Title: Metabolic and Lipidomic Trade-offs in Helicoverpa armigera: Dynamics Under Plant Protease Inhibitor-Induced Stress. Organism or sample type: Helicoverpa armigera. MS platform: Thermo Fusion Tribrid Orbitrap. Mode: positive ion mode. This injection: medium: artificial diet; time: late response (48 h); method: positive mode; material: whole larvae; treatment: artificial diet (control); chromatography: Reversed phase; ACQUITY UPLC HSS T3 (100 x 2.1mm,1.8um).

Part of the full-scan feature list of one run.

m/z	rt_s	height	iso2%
429.4054	407	5.7e4	-
571.3747	407	4.8e4	-
456.4052	409	6.9e5	5
647.2584	409	1.4e5	-
492.3665	409	4.3e4	-
415.3421	411	8.4e5	4
527.3373	411	8.1e5	8
450.3793	411	6.1e5	-
814.5608	411	3.8e5	-
471.3087	411	3.1e5	-
433.3527	411	2.9e5	-
511.2834	411	2.5e5	-
522.3558	411	2.1e5	-
341.3052	411	1.5e5	-
836.5429	411	1.3e5	-
579.2710	411	1.3e5	-
642.3024	411	1.0e5	-
578.4190	411	8.2e4	-
354.3369	411	6.9e4	-
828.5624	411	5.9e4	-
622.4674	411	5.7e4	-
652.4794	411	5.6e4	-
715.2460	411	5.1e4	-
381.3364	411	5.1e4	-
645.4351	411	4.4e4	-
786.5294	411	4.3e4	-
284.2949	413	4.9e5	-
613.4446	413	4.3e5	-
608.4892	413	4.3e5	-
523.3224	413	3.6e5	-
591.4627	413	3.0e5	-
631.4556	413	2.9e5	-
626.5004	413	2.9e5	-
396.3475	413	2.5e5	-
573.4521	413	1.9e5	-
813.5483	413	1.5e5	-
653.4378	413	1.3e5	-
523.3601	413	1.2e5	-
609.4735	413	1.2e5	-
689.4976	413	1.1e5	-
1044.6582	413	9.9e4	-
453.2957	413	9.6e4	-
409.3315	413	9.6e4	-
418.3295	413	9.3e4	-
373.2327	413	8.5e4	-
470.3845	413	8.0e4	-
549.3768	413	8.0e4	-
480.3454	413	7.4e4	-
635.4874	413	6.7e4	-
684.5421	413	6.7e4	-
643.4196	413	6.6e4	-
630.4585	413	6.6e4	-
431.3137	413	5.7e4	-
508.2989	413	5.4e4	-
680.5098	413	5.1e4	-
627.4238	413	5.0e4	-
1008.6603	413	4.8e4	-
521.3441	413	4.7e4	-
595.4944	413	4.7e4	-
640.4795	413	4.7e4	-
623.4891	413	4.5e4	-
600.4008	413	4.2e4	-
923.5061	414	2.8e5	-
440.3115	414	2.4e5	-
1022.6765	414	1.8e5	23
940.5325	414	1.3e5	-
834.5269	414	9.1e4	-
428.3851	414	8.8e4	-
703.5262	414	8.7e4	-
537.2991	414	8.3e4	-
642.4949	414	7.3e4	-
637.4432	414	6.7e4	-
557.4572	414	6.3e4	-
635.4136	414	6.0e4	-
945.4881	414	6.0e4	-
544.4215	414	5.5e4	-
655.4540	414	4.9e4	-
635.4270	416	1.6e5	-
967.4703	416	4.7e4	-
725.5082	416	4.6e4	-
614.4481	418	1.8e5	-
603.3514	418	1.1e5	-
628.5156	418	9.5e4	-
312.3262	418	7.6e4	-
671.3390	418	5.6e4	-
339.1543	418	5.1e4	-
571.3591	418	5.1e4	-
598.3962	418	4.9e4	-
468.4414	418	4.3e4	-
500.4678	420	5.5e5	6
812.5447	420	3.2e5	-
426.4672	420	2.1e5	-
609.4927	420	1.8e5	25
647.4506	420	5.9e4	-
356.3161	420	5.1e4	-
510.3561	422	1.0e5	-
552.4029	423	8.8e5	5
485.5044	423	8.2e5	4
384.3474	423	6.4e5	-
654.4948	423	5.8e5	7
457.2880	423	1.5e5	-
530.4209	423	1.1e5	-
894.5742	423	8.8e4	-
556.5307	423	5.9e4	-
899.5295	423	5.7e4	-
954.6303	423	4.7e4	-
352.8977	423	4.6e4	-
659.4502	425	1.1e5	-
544.3638	425	1.1e5	-
407.3674	425	8.9e4	-
804.5527	425	7.2e4	-
422.3034	425	6.9e4	-
535.3764	425	5.4e4	-
517.4733	425	4.9e4	-
333.1674	425	4.8e4	-
704.0103	425	4.6e4	-
906.5459	425	4.4e4	-
838.5579	427	9.4e5	12
574.3849	427	4.8e5	-
549.3193	427	2.7e5	-
332.2925	427	2.0e5	-
405.3342	427	1.5e5	-
643.4553	427	1.4e5	-
878.5789	427	1.3e5	-
544.3383	427	1.2e5	-
554.5150	427	8.7e4	-
883.5346	427	7.6e4	-
465.3703	427	6.5e4	-
806.5690	427	6.4e4	-
753.5131	427	6.2e4	-
613.4083	427	5.8e4	-
647.4875	427	5.6e4	-
379.2483	427	5.5e4	-
747.5925	427	4.9e4	-
808.5840	427	4.1e4	-
365.3415	429	2.0e5	-
542.3223	429	8.2e4	-
538.3871	429	5.5e4	-
306.8522	429	4.9e4	-
439.3335	429	4.7e4	-
681.9975	429	4.6e4	-
507.3062	431	4.1e5	-
461.3740	431	3.0e5	8
310.3105	431	2.8e5	-
434.3809	431	1.6e5	-
651.4217	431	1.4e5	-
607.4572	431	1.3e5	-
365.1056	431	9.9e4	-
329.3203	431	8.9e4	-
357.3281	431	8.6e4	-
434.3414	431	8.1e4	-
261.2214	431	7.8e4	-
697.5372	431	7.2e4	-
639.4580	431	5.7e4	-
328.8342	431	5.2e4	-
462.3943	433	5.1e5	-
629.4396	433	4.7e5	-
271.2421	433	3.6e5	-
299.2734	433	3.3e5	-
257.2265	433	2.8e5	-
283.2421	433	2.4e5	-
617.4763	433	2.3e5	-
962.6343	433	2.1e5	-
633.4716	433	1.8e5	-
275.2370	433	1.8e5	-
855.6486	433	1.6e5	-
779.5290	433	1.5e5	30
269.2265	433	1.4e5	-
301.2526	433	1.1e5	-
659.4830	433	1.1e5	-
774.5297	433	9.8e4	-
971.5870	433	9.4e4	-
719.5194	433	9.4e4	-
774.5738	433	9.1e4	-
313.2890	433	8.9e4	-
582.4731	433	8.8e4	-
259.2421	433	8.6e4	-
255.2109	433	8.5e4	-
289.2527	433	8.4e4	-
441.4777	433	7.8e4	-
448.3786	433	7.4e4	-
327.3049	433	7.4e4	-
229.1952	433	6.9e4	-
589.4464	433	6.7e4	-
637.5025	433	6.6e4	-
297.2578	433	6.3e4	-
761.5190	433	6.2e4	-
287.2370	433	5.6e4	-
231.2109	433	5.3e4	-
952.7095	433	5.1e4	-
984.6159	433	4.7e4	-
651.4948	433	4.6e4	-
405.3730	433	4.4e4	-
624.4841	434	6.9e5	-
638.4998	434	5.9e5	-
525.2991	434	3.7e5	-
558.4375	434	2.5e5	-
456.4225	434	2.1e5	-
577.4835	434	1.9e5	-
593.4785	434	1.8e5	-
